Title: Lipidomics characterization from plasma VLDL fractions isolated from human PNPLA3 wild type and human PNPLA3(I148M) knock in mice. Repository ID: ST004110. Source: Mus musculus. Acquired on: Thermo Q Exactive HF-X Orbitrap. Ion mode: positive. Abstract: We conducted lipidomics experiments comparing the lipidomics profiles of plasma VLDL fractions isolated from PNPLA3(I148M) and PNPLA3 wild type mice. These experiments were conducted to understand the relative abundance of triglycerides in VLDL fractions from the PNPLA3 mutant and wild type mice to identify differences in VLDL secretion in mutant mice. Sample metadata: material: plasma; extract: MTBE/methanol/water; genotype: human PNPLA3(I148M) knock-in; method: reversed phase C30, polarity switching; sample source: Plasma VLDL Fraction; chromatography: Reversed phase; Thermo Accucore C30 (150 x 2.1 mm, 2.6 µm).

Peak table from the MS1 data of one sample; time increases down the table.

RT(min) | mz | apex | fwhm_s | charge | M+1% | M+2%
11.19 | 405.126 | 1.2e5 | 213 | - | - | -
11.19 | 671.609 | 1.0e5 | 27 | - | - | -
11.19 | 256.154 | 1.0e5 | 7 | - | - | -
11.20 | 756.555 | 4.0e5 | 17 | 1 | 42 | -
11.20 | 266.139 | 1.1e5 | 14 | - | - | -
11.20 | 293.209 | 1.1e5 | 156 | - | - | -
11.22 | 216.160 | 1.1e5 | 67 | - | - | -
11.26 | 204.134 | 1.0e5 | 19 | - | - | -
11.28 | 327.178 | 1.4e5 | 181 | - | - | -
11.32 | 421.352 | 1.3e5 | 112 | - | - | -
11.33 | 281.172 | 1.4e5 | 336 | - | - | -
11.33 | 746.676 | 1.2e5 | 30 | - | - | -
11.35 | 806.571 | 3.3e5 | 12 | 1 | 58 | -
11.35 | 323.183 | 1.3e5 | 333 | - | - | -
11.35 | 240.190 | 1.2e5 | 87 | - | - | -
11.36 | 378.321 | 1.0e5 | 22 | - | - | -
11.39 | 808.572 | 1.3e5 | 10 | - | - | -
11.39 | 610.578 | 1.1e5 | 4 | - | - | -
11.39 | 320.036 | 1.1e5 | 23 | - | - | -
11.39 | 207.149 | 1.0e5 | 30 | - | - | -
11.41 | 279.106 | 1.2e5 | 116 | - | - | -
11.44 | 223.119 | 2.1e5 | 330 | - | - | -
11.45 | 339.214 | 1.1e5 | 97 | - | - | -
11.45 | 295.224 | 1.0e5 | 27 | - | - | -
11.50 | 540.536 | 1.9e5 | 29 | - | - | -
11.51 | 780.555 | 2.1e5 | 11 | 1 | 62 | -
11.51 | 760.667 | 1.5e5 | 134 | - | - | -
11.51 | 211.093 | 1.2e5 | 44 | - | - | -
11.51 | 293.209 | 1.1e5 | 34 | - | - | -
11.53 | 308.243 | 1.5e5 | 332 | - | - | -
11.53 | 496.385 | 1.1e5 | 59 | - | - | -
11.56 | 356.285 | 1.2e5 | 67 | - | - | -
11.57 | 782.570 | 4.9e5 | 10 | 1 | 50 | 15
11.58 | 283.188 | 1.4e5 | 95 | - | - | -
11.58 | 323.146 | 1.2e5 | 268 | - | - | -
11.58 | 414.270 | 1.2e5 | 19 | - | - | -
11.58 | 227.101 | 1.1e5 | 38 | - | - | -
11.63 | 226.099 | 1.1e5 | 236 | - | - | -
11.63 | 307.031 | 1.1e5 | 27 | - | - | -
11.70 | 346.347 | 1.1e5 | 5 | - | - | -
11.73 | 266.173 | 1.3e5 | 48 | - | - | -
11.73 | 226.012 | 1.0e5 | 26 | - | - | -
11.75 | 542.427 | 1.2e5 | 126 | - | - | -
11.76 | 378.321 | 1.0e5 | 11 | - | - | -
11.76 | 266.139 | 1.0e5 | 48 | - | - | -
11.76 | 245.161 | 1.0e5 | 4 | - | - | -
11.78 | 220.935 | 1.1e5 | 39 | - | - | -
11.79 | 217.120 | 1.1e5 | 20 | - | - | -
11.84 | 255.106 | 4.5e5 | 225 | - | - | -
11.87 | 808.570 | 1.2e5 | 5 | - | - | -
11.88 | 369.298 | 1.6e5 | 147 | - | - | -
11.88 | 476.307 | 1.3e5 | 84 | - | - | -
11.88 | 280.176 | 1.3e5 | 351 | - | - | -
11.88 | 429.319 | 1.0e5 | 19 | - | - | -
11.88 | 506.513 | 1.0e5 | 51 | - | - | -
11.89 | 240.153 | 1.2e5 | 350 | - | - | -
11.89 | 223.070 | 1.0e5 | 6 | - | - | -
11.91 | 275.146 | 1.0e5 | 11 | - | - | -
11.91 | 549.482 | 1.0e5 | 89 | - | - | -
11.92 | 455.377 | 1.5e5 | 270 | - | - | -
11.92 | 744.554 | 1.3e5 | 11 | - | - | -
11.92 | 370.332 | 1.0e5 | 63 | - | - | -
11.92 | 245.136 | 1.0e5 | 20 | - | - | -
11.95 | 756.555 | 2.6e5 | 10 | 1 | 53 | -
11.95 | 231.159 | 1.3e5 | 154 | - | - | -
11.95 | 254.169 | 1.1e5 | 6 | - | - | -
11.95 | 242.161 | 1.1e5 | 10 | - | - | -
11.97 | 289.162 | 1.6e5 | 116 | - | - | -
11.97 | 475.463 | 1.0e5 | 24 | - | - | -
11.98 | 329.193 | 1.8e5 | 302 | - | - | -
12.00 | 338.217 | 1.4e5 | 164 | - | - | -
12.00 | 238.166 | 1.0e5 | 7 | - | - | -
12.01 | 669.621 | 2.2e5 | 21 | - | - | -
12.01 | 685.555 | 1.7e5 | 10 | - | - | -
12.01 | 313.117 | 1.3e5 | 60 | - | - | -
12.01 | 239.080 | 1.2e5 | 72 | - | - | -
12.01 | 673.530 | 1.1e5 | 6 | - | - | -
12.01 | 386.342 | 1.1e5 | 4 | - | - | -
12.01 | 335.255 | 1.0e5 | 7 | - | - | -
12.03 | 704.660 | 4.3e5 | 19 | - | - | -
12.03 | 758.678 | 2.4e5 | 25 | - | - | -
12.03 | 847.604 | 1.5e5 | 6 | - | - | -
12.03 | 327.202 | 1.1e5 | 37 | - | - | -
12.03 | 240.171 | 1.0e5 | 54 | - | - | -
12.06 | 265.091 | 1.2e5 | 8 | - | - | -
12.06 | 229.105 | 1.2e5 | 64 | - | - | -
12.06 | 855.741 | 1.1e5 | 5 | - | - | -
12.07 | 508.582 | 3.2e5 | 8 | 1 | 41 | -
12.07 | 222.135 | 1.3e5 | 276 | - | - | -
12.07 | 220.935 | 1.2e5 | 7 | - | - | -
12.07 | 209.165 | 1.1e5 | 12 | - | - | -
12.07 | 419.315 | 1.0e5 | 7 | - | - | -
12.08 | 297.122 | 1.9e5 | 152 | - | - | -
12.08 | 201.160 | 1.5e5 | 12 | - | - | -
12.08 | 339.373 | 1.2e5 | 11 | - | - | -
12.08 | 267.193 | 1.1e5 | 77 | - | - | -
12.10 | 231.094 | 2.1e5 | 222 | - | - | -
12.10 | 343.224 | 1.0e5 | 16 | - | - | -
12.12 | 226.130 | 1.3e5 | 238 | - | - | -
12.12 | 213.171 | 1.3e5 | 253 | - | - | -
12.12 | 295.213 | 1.2e5 | 14 | - | - | -
12.12 | 381.340 | 1.1e5 | 102 | - | - | -
12.13 | 265.239 | 1.6e5 | 196 | - | - | -
12.13 | 724.705 | 1.5e5 | 10 | - | - | -
12.13 | 291.254 | 1.4e5 | 10 | - | - | -
12.13 | 690.647 | 1.1e5 | 8 | - | - | -
12.15 | 353.230 | 1.0e5 | 14 | - | - | -
12.16 | 211.181 | 1.9e5 | 264 | - | - | -
12.17 | 755.678 | 2.8e5 | 29 | - | - | -
12.17 | 240.145 | 1.8e5 | 425 | - | - | -
12.17 | 232.155 | 1.7e5 | 96 | - | - | -
12.17 | 269.161 | 1.5e5 | 230 | - | - | -
12.17 | 235.191 | 1.4e5 | 11 | - | - | -
12.17 | 487.361 | 1.4e5 | 8 | - | - | -
12.17 | 295.224 | 1.1e5 | 11 | - | - | -
12.17 | 364.306 | 1.1e5 | 8 | - | - | -
12.19 | 815.716 | 2.1e5 | 21 | - | - | -
12.19 | 723.708 | 2.0e5 | 24 | - | - | -
12.19 | 255.218 | 1.8e5 | 167 | - | - | -
12.19 | 414.270 | 1.6e5 | 7 | - | - | -
12.19 | 787.710 | 1.4e5 | 16 | - | - | -
12.19 | 321.204 | 1.0e5 | 17 | - | - | -
12.20 | 798.720 | 3.0e5 | 30 | - | - | -
12.20 | 563.534 | 2.0e5 | 16 | - | - | -
12.20 | 547.400 | 1.9e5 | 6 | - | - | -
12.20 | 685.694 | 1.8e5 | 18 | - | - | -
12.20 | 452.358 | 1.5e5 | 111 | - | - | -
12.20 | 207.085 | 1.5e5 | 132 | - | - | -
12.20 | 228.117 | 1.4e5 | 109 | - | - | -
12.20 | 478.482 | 1.2e5 | 11 | - | - | -
12.22 | 755.557 | 3.8e5 | 7 | 1 | 58 | -
12.22 | 750.723 | 1.8e5 | 26 | - | - | -
12.22 | 294.939 | 1.8e5 | 16 | - | - | -
12.22 | 337.235 | 1.3e5 | 12 | - | - | -
12.22 | 225.196 | 1.1e5 | 9 | - | - | -
12.23 | 681.579 | 4.9e5 | 9 | - | - | -
12.23 | 522.508 | 3.5e5 | 117 | - | - | -
12.23 | 684.612 | 3.0e5 | 27 | - | - | -
12.23 | 423.345 | 2.8e5 | 18 | - | - | -
12.23 | 700.636 | 2.7e5 | 27 | - | - | -
12.23 | 546.488 | 2.4e5 | 10 | - | - | -
12.23 | 290.234 | 2.0e5 | 48 | - | - | -
12.23 | 800.726 | 1.9e5 | 20 | - | - | -
12.23 | 551.241 | 1.8e5 | 12 | - | - | -
12.23 | 203.150 | 1.8e5 | 49 | - | - | -
12.23 | 204.117 | 1.8e5 | 14 | - | - | -
12.23 | 297.167 | 1.8e5 | 47 | - | - | -
12.23 | 567.492 | 1.7e5 | 41 | - | - | -
12.23 | 231.135 | 1.7e5 | 20 | - | - | -
12.23 | 245.172 | 1.5e5 | 206 | - | - | -
12.23 | 512.302 | 1.5e5 | 38 | - | - | -
12.23 | 224.150 | 1.5e5 | 283 | - | - | -
12.23 | 674.620 | 1.2e5 | 6 | - | - | -
12.23 | 280.176 | 1.2e5 | 14 | - | - | -
12.23 | 432.238 | 1.1e5 | 10 | - | - | -
12.23 | 218.108 | 1.0e5 | 43 | - | - | -
12.25 | 240.115 | 4.6e5 | 12 | - | - | -
12.25 | 395.351 | 4.3e5 | 14 | - | - | -
12.25 | 393.422 | 4.0e5 | 5 | - | - | -
12.25 | 556.531 | 3.8e5 | 13 | - | - | -
12.25 | 237.096 | 3.8e5 | 11 | - | - | -
12.25 | 360.323 | 3.7e5 | 6 | - | - | -
12.25 | 757.621 | 3.7e5 | 5 | 2 | 73 | -
12.25 | 279.106 | 3.3e5 | 10 | - | - | -
12.25 | 241.070 | 2.6e5 | 5 | - | - | -
12.25 | 268.102 | 2.5e5 | 11 | - | - | -
12.25 | 331.112 | 2.4e5 | 55 | - | - | -
12.25 | 339.178 | 2.1e5 | 122 | - | - | -
12.25 | 839.793 | 2.1e5 | 20 | - | - | -
12.25 | 276.107 | 2.0e5 | 271 | - | - | -
12.25 | 341.193 | 1.9e5 | 215 | - | - | -
12.25 | 301.162 | 1.7e5 | 113 | - | - | -
12.25 | 309.203 | 1.6e5 | 70 | - | - | -
12.25 | 201.638 | 1.5e5 | 10 | - | - | -
12.25 | 323.183 | 1.4e5 | 55 | - | - | -
12.25 | 337.160 | 1.3e5 | 6 | - | - | -
12.25 | 293.172 | 1.3e5 | 51 | - | - | -
12.26 | 269.065 | 4.7e5 | 10 | - | - | -
12.26 | 251.111 | 4.3e5 | 12 | - | - | -
12.26 | 283.080 | 4.3e5 | 11 | - | - | -
12.26 | 339.139 | 3.4e5 | 11 | - | - | -
12.26 | 281.122 | 3.1e5 | 11 | - | - | -
12.26 | 375.389 | 2.8e5 | 6 | - | - | -
12.26 | 746.698 | 2.7e5 | 25 | - | - | -
12.26 | 275.123 | 2.5e5 | 11 | - | - | -
12.26 | 288.922 | 2.4e5 | 22 | - | - | -
12.26 | 663.640 | 2.4e5 | 23 | - | - | -
12.26 | 443.183 | 2.3e5 | 32 | - | - | -
12.26 | 388.801 | 2.2e5 | 9 | - | - | -
12.26 | 999.290 | 2.2e5 | 4 | - | - | -
12.26 | 282.117 | 2.2e5 | 11 | - | - | -
12.26 | 272.155 | 2.0e5 | 46 | - | - | -
12.26 | 295.188 | 1.9e5 | 216 | - | - | -
12.26 | 799.723 | 1.9e5 | 27 | - | - | -
12.26 | 550.539 | 1.8e5 | 79 | - | - | -
12.26 | 319.284 | 1.8e5 | 203 | - | - | -
12.26 | 265.127 | 1.7e5 | 8 | - | - | -
12.26 | 283.213 | 1.7e5 | 90 | - | - | -
12.26 | 265.202 | 1.6e5 | 77 | - | - | -
12.26 | 227.212 | 1.4e5 | 25 | - | - | -
